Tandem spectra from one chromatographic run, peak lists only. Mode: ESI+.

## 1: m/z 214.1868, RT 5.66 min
95.0884: 100
81.0723: 50
67.0563: 34
161.1373: 32
179.1483: 21
69.0720: 19
109.1046: 19
55.0561: 16
83.0880: 16
85.0674: 12
133.1052: 10
119.0892: 9
197.1595: 9
214.1869: 8
97.0676: 8
137.1367: 7
79.0566: 6
135.1211: 6
93.0727: 6
105.0731: 5
97.1040: 5
71.0513: 4
91.0568: 4
99.0833: 4
121.1051: 3
107.0886: 3
123.0843: 3
115.0789: 2

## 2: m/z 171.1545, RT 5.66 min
72.0466: 100
171.1544: 92
89.0736: 79
83.0881: 30
55.0562: 20
148.9813: 7
111.0837: 5
125.0992: 4
79.0564: 3
93.0727: 3
81.0729: 3
148.1112: 3
107.0882: 3
64.9529: 3

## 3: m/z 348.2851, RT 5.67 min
173.1225: 100
67.0564: 83
109.1046: 70
277.2248: 52
81.0723: 50
155.1112: 41
195.1438: 38
295.2351: 34
93.0727: 32
83.0880: 29
55.0561: 25
95.0883: 24
213.1542: 21
79.0567: 21
107.0887: 20
69.0721: 19
149.1373: 19
97.1041: 19
91.0571: 16
121.1052: 16
189.1176: 15
119.0892: 15
97.0679: 14
151.1167: 14
71.0876: 14
125.0999: 14
99.0833: 12
133.1051: 12

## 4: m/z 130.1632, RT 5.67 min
130.1630: 100
88.1147: 45
87.0067: 17
74.0987: 10
74.0259: 8
57.0718: 7
84.0834: 5
78.0012: 5
113.9670: 4
96.0119: 2
86.0011: 1
84.0467: 1

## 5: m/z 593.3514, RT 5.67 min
344.1826: 100
593.3502: 98
343.1750: 53
285.1682: 36
211.1291: 16
468.2629: 16
164.0756: 14
136.0797: 12
469.2704: 11
180.1073: 10
225.1451: 10
212.1371: 10
271.1521: 8
270.1440: 7
283.1517: 6
269.1356: 4
345.1841: 4
83.0881: 3
121.0920: 3
55.0559: 3
120.0843: 3
126.0949: 2
166.0910: 2
226.1523: 2

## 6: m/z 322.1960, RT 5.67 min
57.0355: 100
111.0838: 85
99.0470: 71
55.0561: 70
69.0356: 57
95.0884: 51
113.0631: 44
83.0515: 33
85.0674: 31
71.0514: 30
97.0677: 27
59.0511: 23
93.0727: 22
73.0669: 20
67.0562: 16
95.0518: 15
53.0405: 13
75.0464: 12
72.0592: 10
55.0198: 10
91.0569: 9
123.0845: 8
85.0308: 8
101.0630: 8
273.7379: 7
251.2049: 6
81.0723: 6

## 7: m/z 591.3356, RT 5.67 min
343.1751: 100
591.3351: 43
136.0797: 19
164.0755: 18
211.1295: 10
225.1451: 7
180.1073: 6
466.2467: 6
283.1531: 4
467.2534: 4
269.1365: 3
299.1830: 2
299.1481: 2

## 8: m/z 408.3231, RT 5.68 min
355.2733: 100
373.2844: 48
119.0892: 13
105.0731: 13
81.0723: 12
107.0888: 11
95.0884: 11
159.1216: 11
213.1701: 11
145.1056: 10
133.1052: 9
93.0727: 9
199.1541: 8
131.0895: 6
147.1212: 6
171.1217: 6
185.1381: 6
157.1060: 6
121.1048: 6
55.0562: 5
227.1864: 5
337.2635: 4
173.1378: 4
241.2018: 4
161.1371: 4
109.1047: 4
67.0563: 4
313.2258: 4

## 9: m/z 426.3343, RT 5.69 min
355.2735: 100
373.2843: 47
165.0961: 42
145.1053: 12
95.0884: 11
203.1127: 10
81.0723: 10
109.1045: 10
133.1053: 10
119.0891: 10
93.0726: 9
107.0886: 9
159.1216: 9
55.0562: 9
199.1544: 8
105.0731: 8
213.1699: 8
161.1367: 7
209.1388: 7
121.1048: 7
147.1210: 7
131.0894: 7
227.1489: 6
301.1879: 6
135.1210: 6
79.0565: 5
337.2593: 5
67.0564: 5

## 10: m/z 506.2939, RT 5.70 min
355.2734: 100
373.2845: 85
213.1701: 15
105.0731: 13
119.0890: 12
107.0888: 12
133.1052: 11
145.1055: 11
81.0723: 10
95.0884: 10
159.1219: 9
199.1539: 8
131.0896: 8
147.1211: 7
93.0727: 7
185.1384: 7
121.1049: 6
157.1059: 6
227.1859: 6
171.1219: 5
241.2024: 5
173.1378: 5
67.0563: 5
337.2623: 5
135.1210: 5
109.1044: 4
79.0565: 4
85.0673: 4

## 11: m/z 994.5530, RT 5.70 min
355.2731: 100
373.2842: 82
408.3208: 30
391.2958: 14
119.0892: 10
93.0726: 9
145.1059: 8
105.0733: 8
213.1697: 8
86.0989: 8
426.3318: 7
223.1553: 6
81.0723: 6
506.2892: 6
911.3952: 6
215.1852: 6
337.2656: 6
238.2682: 5
147.1214: 5
393.7058: 5
67.0562: 5
74.0620: 5
133.1049: 5
70.0675: 5
101.1349: 4

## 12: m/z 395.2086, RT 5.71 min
271.1282: 100
395.2079: 86
272.1360: 70
226.1293: 38
212.1132: 33
124.0795: 27
198.0974: 14
120.0845: 13
254.1249: 9
255.0957: 6
121.0922: 5
270.1200: 4
196.1180: 3
96.0835: 3
236.1141: 2
81.0722: 2

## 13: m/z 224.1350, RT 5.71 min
224.1347: 100
93.0727: 66
165.0596: 39
121.0685: 23
79.0566: 23
91.0570: 21
58.0671: 14
60.0829: 9
113.9671: 9
119.0527: 7
95.0520: 6
159.9743: 4
155.9793: 4
200.9785: 4
72.9392: 4
77.0407: 3
103.0573: 3
177.9613: 3
56.9443: 3
53.0403: 3
141.9623: 2
105.0477: 2
73.0670: 2
97.9715: 2
73.8868: 2
151.8955: 1
179.1530: 1

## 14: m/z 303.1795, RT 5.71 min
303.1790: 100
243.1563: 68
180.1074: 53
124.0796: 24
215.1243: 12
228.1321: 10
120.0844: 9
166.0912: 9
148.0803: 8
121.0927: 6
229.1395: 6
230.1473: 5
138.0956: 5
213.1077: 5
244.1597: 4
215.1614: 4
198.1340: 4
214.1167: 4
226.1303: 4
96.0837: 3
288.1520: 3
227.1260: 3
162.0959: 3
136.0800: 3
137.0639: 3
95.0879: 3
174.0956: 3
81.0595: 2

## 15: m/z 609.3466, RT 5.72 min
166.0912: 100
148.0800: 61
168.1067: 52
107.0525: 50
163.0439: 45
291.1794: 41
293.1942: 41
108.0839: 33
150.0961: 32
457.1783: 32
257.0872: 29
123.0480: 25
151.0436: 23
213.0974: 19
119.0527: 17
181.0547: 14
180.1073: 13
409.1416: 11
275.1847: 10
135.0480: 9
79.0566: 9
83.0880: 9
245.0878: 9
591.3376: 8
91.0568: 8
407.2411: 7
351.1306: 7
334.2061: 7

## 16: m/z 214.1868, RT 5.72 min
95.0884: 100
81.0723: 43
67.0564: 33
161.1368: 26
69.0720: 20
83.0879: 15
109.1046: 15
55.0561: 15
179.1487: 14
97.0675: 13
119.0892: 10
197.1589: 9
97.1042: 8
85.0672: 7
137.1370: 7
135.1212: 6
195.9580: 5
105.0728: 5
133.1046: 5
151.0801: 5
53.9511: 4

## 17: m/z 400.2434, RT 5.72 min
168.1069: 100
108.0840: 89
107.0523: 75
275.1547: 44
274.1522: 43
169.1105: 37
400.2424: 33
293.1944: 32
294.1981: 31
150.0959: 26
83.0880: 19
108.0559: 19
109.0874: 18
214.1290: 17
55.0562: 15
215.1319: 15
275.1836: 12
126.0952: 10
276.1862: 9
151.0994: 9
79.0565: 7
167.0987: 7
180.1075: 7
166.0914: 5
340.2223: 4
84.0912: 4
257.1447: 3
55.0198: 3

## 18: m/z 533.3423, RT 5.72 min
462.2808: 100
126.0257: 69
480.2928: 52
337.2626: 32
209.1388: 21
498.3050: 20
130.0541: 19
319.2515: 17
107.0887: 16
159.1215: 14
105.0731: 14
208.0699: 13
119.0890: 13
227.1505: 12
157.1060: 12
93.0726: 12
213.1697: 12
145.1056: 11
185.1380: 11
211.1540: 10
199.1536: 10
131.0893: 10
95.0884: 10
81.0722: 10
171.1221: 10
55.0561: 9
183.1218: 9
84.0469: 7

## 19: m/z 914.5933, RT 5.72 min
355.2733: 100
373.2850: 94
408.3240: 26
213.1704: 12
119.0891: 12
391.2955: 11
157.1053: 10
81.0723: 9
145.1053: 9
199.1541: 9
159.1211: 8
121.1049: 8
93.0726: 8
161.1366: 7
105.0728: 7
95.0882: 7
135.1205: 7
526.2194: 6
656.0643: 6
185.1381: 6
199.8368: 6
107.0888: 6
584.9551: 6
133.1046: 5
131.0888: 5

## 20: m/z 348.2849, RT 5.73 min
173.1225: 100
109.1045: 64
67.0563: 58
81.0723: 40
277.2247: 40
155.1112: 38
195.1439: 30
55.0562: 23
295.2356: 23
93.0727: 22
189.1176: 21
83.0880: 21
97.1041: 18
95.0885: 18
213.1550: 16
79.0566: 15
69.0720: 13
149.1370: 13
121.1047: 12
99.0834: 10
125.1001: 10
71.0876: 10
107.0886: 10
119.0891: 10
57.0354: 10
91.0571: 9
135.1208: 9
97.0677: 9

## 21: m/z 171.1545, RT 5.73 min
72.0466: 100
171.1544: 99
89.0736: 91
83.0879: 25
55.0562: 23
148.9813: 7
89.9427: 6
111.0838: 5
125.1003: 4
102.0019: 3
133.8388: 3
99.9322: 3
56.0667: 3

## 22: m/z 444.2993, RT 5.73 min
168.1070: 100
399.2390: 86
107.0524: 64
108.0840: 62
274.1513: 48
293.1945: 34
214.1292: 25
150.0957: 20
83.0879: 15
275.1821: 15
55.0561: 10
165.0959: 8
126.0950: 7
180.1080: 6
79.0566: 6
339.2149: 6
256.1411: 5
167.0996: 5
381.2299: 5
91.0572: 4
107.0887: 4
166.0913: 4
119.0895: 4
172.9897: 4
109.0680: 4
147.0861: 3
95.0884: 3
67.0566: 3

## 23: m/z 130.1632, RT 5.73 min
130.1630: 100
88.1147: 49
87.0066: 15
74.0986: 11
74.0258: 10
57.0718: 7
84.0834: 6
78.0012: 5
113.9673: 3
86.0992: 2
84.0467: 2
74.1023: 2
103.0572: 2
70.0675: 1
62.0053: 1

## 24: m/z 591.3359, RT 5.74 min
343.1751: 100
591.3345: 42
164.0755: 17
136.0798: 17
211.1293: 7
225.1452: 6
466.2481: 6
180.1072: 5
467.2548: 4
283.1523: 4
269.1364: 2

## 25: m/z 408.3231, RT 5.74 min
355.2734: 100
373.2843: 53
119.0893: 13
107.0888: 11
105.0731: 11
81.0723: 11
95.0883: 11
145.1055: 10
213.1696: 10
159.1214: 10
93.0729: 9
199.1543: 8
133.1050: 8
109.1043: 7
157.1054: 7
337.2646: 6
131.0892: 6
147.1218: 6
185.1380: 6
171.1217: 6
227.1862: 6
121.1049: 5
173.1375: 5
79.0566: 5
313.2261: 4
135.1209: 4
101.0627: 4
85.0673: 4

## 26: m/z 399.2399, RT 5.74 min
168.1069: 100
108.0840: 83
107.0523: 69
274.1518: 66
293.1945: 49
399.2392: 39
150.0959: 30
214.1290: 24
275.1833: 18
83.0880: 16
55.0561: 13
126.0952: 10
180.1075: 8
256.1406: 6
339.2169: 6
167.0994: 5
381.2286: 5
166.0915: 5
273.1398: 4
79.0565: 4
233.1718: 3
197.1026: 3
122.1000: 3
272.1359: 2

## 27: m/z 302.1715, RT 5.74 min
302.1715: 100
243.1562: 57
287.1472: 29
99.0471: 22
97.0677: 14
227.1241: 13
157.0903: 10
113.0632: 7
214.1167: 6
127.0791: 6
213.1085: 5
123.0839: 5
198.1335: 5
101.0631: 5
167.1116: 5
228.1311: 5
107.0888: 4
79.0567: 4
125.0998: 4
81.0724: 4
267.1680: 4
229.1411: 4
95.0882: 3
215.1609: 3
199.0921: 3
57.0354: 3
115.0785: 3
221.1604: 3

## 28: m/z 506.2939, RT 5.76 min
355.2734: 100
373.2845: 97
107.0888: 15
159.1217: 13
95.0884: 13
105.0731: 13
119.0891: 12
81.0724: 11
213.1700: 11
145.1055: 10
93.0727: 9
133.1051: 9
157.1058: 8
147.1213: 8
131.0896: 8
121.1050: 7
241.2029: 7
199.1541: 7
185.1382: 6
109.1044: 5
143.0901: 5
171.1222: 5
55.0562: 5
211.1545: 4
135.1209: 4
261.1931: 4
67.0562: 4
319.2530: 4

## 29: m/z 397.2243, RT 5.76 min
272.1360: 100
397.2239: 13
83.0880: 12
55.0562: 9
126.0951: 8
212.1136: 7
198.0971: 4
196.1183: 3
254.1245: 3
150.0961: 2

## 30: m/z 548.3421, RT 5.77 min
397.3215: 100
468.3830: 75
415.3335: 42
109.1045: 28
379.3082: 23
81.0724: 21
107.0887: 18
159.1215: 16
95.0884: 16
145.1055: 15
105.0730: 14
119.0891: 13
133.1053: 13
173.1379: 12
171.1215: 11
67.0564: 11
121.1049: 10
253.2029: 10
93.0727: 9
147.1218: 9
157.1055: 8
135.1205: 8
131.0897: 7
269.1985: 7
69.0720: 7
361.3006: 7
297.2281: 7
79.0566: 7

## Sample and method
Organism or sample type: Mus musculus
MS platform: Q Exactive
Title: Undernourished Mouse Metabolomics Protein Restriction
